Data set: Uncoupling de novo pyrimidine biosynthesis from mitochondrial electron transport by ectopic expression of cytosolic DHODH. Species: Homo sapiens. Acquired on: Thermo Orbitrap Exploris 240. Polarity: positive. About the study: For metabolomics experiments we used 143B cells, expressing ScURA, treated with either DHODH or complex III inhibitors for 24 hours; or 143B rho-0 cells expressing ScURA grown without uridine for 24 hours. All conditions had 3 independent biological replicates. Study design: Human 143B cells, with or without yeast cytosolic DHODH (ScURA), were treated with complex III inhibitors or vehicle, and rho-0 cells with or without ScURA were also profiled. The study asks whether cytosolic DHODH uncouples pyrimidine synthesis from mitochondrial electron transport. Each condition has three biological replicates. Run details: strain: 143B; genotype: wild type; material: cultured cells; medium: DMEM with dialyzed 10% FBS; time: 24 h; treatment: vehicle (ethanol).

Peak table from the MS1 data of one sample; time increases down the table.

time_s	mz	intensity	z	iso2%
144	97.040	1.1e5	-	-
144	383.229	1.0e5	-	-
144	272.110	9.3e4	-	-
144	180.102	9.2e4	-	-
144	208.133	9.1e4	-	-
144	274.274	9.1e4	-	-
144	217.155	9.0e4	-	-
144	186.112	9.0e4	-	-
144	128.071	7.7e4	-	-
145	190.107	7.6e5	-	-
145	478.108	6.1e5	1	-
145	219.134	4.2e5	1	-
145	260.161	3.4e5	-	-
145	69.045	2.4e5	-	-
145	252.109	9.6e4	-	-
145	316.129	8.8e4	-	-
145	343.198	8.2e4	-	-
145	140.071	7.6e4	-	-
146	118.086	1.0e6	1	-
146	194.085	9.4e5	-	-
146	282.142	1.2e5	-	-
146	500.090	8.2e4	-	-
146	234.134	7.6e4	-	-
147	246.170	1.1e5	-	-
147	269.161	8.1e4	-	-
148	139.050	3.1e5	-	-
148	209.102	1.1e5	-	-
148	280.129	7.1e4	-	-
149	146.027	4.2e5	-	-
150	150.055	5.2e5	1	-
151	128.954	1.1e5	-	-
152	212.033	8.1e4	-	-
153	156.102	3.7e5	1	-
153	174.113	3.7e5	1	-
153	196.094	9.2e4	-	-
155	296.052	7.4e4	-	-
159	232.154	2.0e5	-	-
161	156.981	1.7e5	-	-
162	202.107	7.4e5	-	-
162	220.129	1.0e5	-	-
162	481.212	8.3e4	1	-
163	184.097	3.5e5	-	-
163	220.110	3.3e5	-	-
163	377.146	1.7e5	1	-
163	220.109	1.2e5	-	-
163	399.128	7.8e4	-	-
164	103.087	7.3e5	-	-
164	98.071	4.1e5	-	-
164	220.123	3.6e5	-	-
164	101.071	2.4e5	-	-
166	190.107	7.2e5	-	-
166	258.074	3.5e5	-	-
166	505.175	1.1e5	-	-
166	304.074	8.8e4	-	-
167	453.188	4.4e5	1	-
167	483.193	2.4e5	-	-
167	475.170	2.2e5	1	-
167	90.055	1.4e5	-	-
168	461.211	6.1e5	1	4
168	264.082	4.3e5	1	-
168	331.202	7.6e4	-	-
169	184.097	5.1e5	1	-
169	220.111	3.9e5	-	-
169	221.115	2.2e5	-	-
170	202.107	1.1e6	-	-
170	90.055	1.3e5	-	-
171	195.123	5.7e5	-	-
171	220.127	1.9e5	-	-
172	103.087	6.1e5	-	-
172	220.111	4.7e5	-	-
172	101.071	2.1e5	-	-
172	112.087	1.2e5	-	-
174	171.149	6.1e5	-	-
174	220.112	4.2e5	-	-
174	150.112	1.5e5	-	-
174	203.111	1.1e5	-	-
175	166.086	1.2e6	-	-
178	194.085	8.0e5	-	-
178	269.101	9.5e4	-	-
179	306.128	1.1e6	1	-
179	90.055	1.1e5	-	-
180	479.192	2.0e5	1	-
181	217.107	9.4e4	-	-
182	162.076	1.7e5	-	-
183	194.085	8.6e5	-	-
184	586.187	8.4e4	-	-
185	355.113	8.7e4	-	-
188	194.085	9.3e5	-	-
189	246.145	1.4e5	-	-
189	218.139	9.9e4	-	-
190	205.118	1.6e5	-	-
190	268.127	7.1e4	-	-
191	375.099	4.2e5	1	6
192	120.081	1.2e6	-	-
192	85.076	9.4e5	-	-
192	103.087	3.9e5	-	-
192	98.071	2.1e5	-	-
192	101.071	1.3e5	-	-
192	397.081	1.2e5	-	-
193	136.062	1.0e5	-	-
194	96.045	1.3e5	-	-
194	212.089	7.8e4	-	-
196	195.123	5.3e5	-	-
196	230.248	1.1e5	-	-
199	114.066	1.1e5	-	-
200	146.118	1.2e5	-	-
203	271.075	1.8e5	-	-
204	189.073	9.3e5	-	-
204	166.081	1.4e5	-	-
205	115.087	3.3e5	-	-
205	263.110	1.1e5	-	-
206	190.107	7.9e5	-	-
207	216.067	2.1e5	-	-
208	212.089	1.1e5	-	-
210	166.080	3.7e5	-	-
211	166.089	1.1e6	-	-
211	241.128	9.3e4	-	-
211	193.095	2.0e5	-	-
211	421.138	1.7e5	1	-
211	236.073	1.7e5	-	-
212	294.155	2.2e5	-	-
213	166.082	8.3e5	-	-
213	166.082	6.2e5	-	-
214	190.107	9.8e5	-	-
214	166.095	1.7e5	-	-
214	166.076	1.7e5	-	-
214	332.171	1.3e5	-	-
214	361.075	9.7e4	-	-
214	371.193	8.6e4	-	-
214	732.554	7.2e4	-	-
214	406.207	7.0e4	-	-
215	167.084	3.5e5	1	-
215	195.088	2.1e5	-	-
215	213.095	1.4e5	-	-
215	397.111	1.0e5	-	-
215	184.118	9.1e4	-	-
216	210.050	8.8e5	1	-
216	188.068	4.5e5	-	-
216	760.586	2.5e5	1	-
216	107.049	1.8e5	-	-
216	409.067	1.4e5	-	-
216	262.119	1.1e5	-	-
216	331.165	1.0e5	-	-
216	353.147	1.0e5	-	-
216	226.925	9.6e4	-	-
216	548.297	8.4e4	-	-
216	459.286	8.4e4	-	-
217	377.174	1.8e5	-	-
217	663.454	8.5e4	1	-
217	341.182	7.8e4	-	-
217	254.111	7.5e4	-	-
217	275.043	7.1e4	-	-
218	149.060	1.1e6	-	-
218	237.087	7.3e5	1	-
218	404.218	7.0e5	1	-
218	167.084	5.7e5	-	-
218	131.049	5.5e5	1	-
218	190.086	3.9e5	-	-
218	259.069	3.2e5	1	-
218	214.099	1.4e5	-	-
218	552.165	1.4e5	1	35
218	240.144	9.9e4	-	-
218	319.140	9.4e4	-	-
218	787.605	9.0e4	1	-
218	219.033	8.9e4	-	-
218	91.054	8.5e4	-	-
218	121.078	7.4e4	-	-
218	204.042	7.2e4	-	-
219	195.123	6.0e5	-	-
219	103.054	5.2e5	1	-
219	178.006	1.6e5	-	-
219	387.085	1.5e5	-	-
219	186.076	1.1e5	-	-
219	295.028	9.8e4	-	-
219	232.129	9.6e4	-	-
219	506.116	9.3e4	-	-
219	530.143	9.2e4	-	-
219	77.039	8.3e4	-	-
220	98.071	5.1e5	-	-
220	101.071	2.7e5	-	-
220	207.113	1.8e5	-	-
220	112.087	1.6e5	-	-
220	120.084	9.1e4	-	-
220	139.098	7.0e4	-	-
221	166.078	1.8e5	-	-
221	150.063	8.7e4	-	-
221	476.307	8.3e4	-	-
222	244.064	1.2e5	-	-
222	166.067	7.0e4	-	-
222	166.070	7.0e4	-	-
223	195.123	5.4e5	-	-
223	166.075	1.6e5	-	-
223	166.099	1.2e5	-	-
224	190.107	9.5e5	-	-
224	133.105	8.0e5	-	-
224	319.055	2.1e5	-	-
224	362.086	1.4e5	-	-
225	194.118	2.8e5	-	-
225	203.103	2.6e5	-	-
225	384.177	9.7e4	-	-
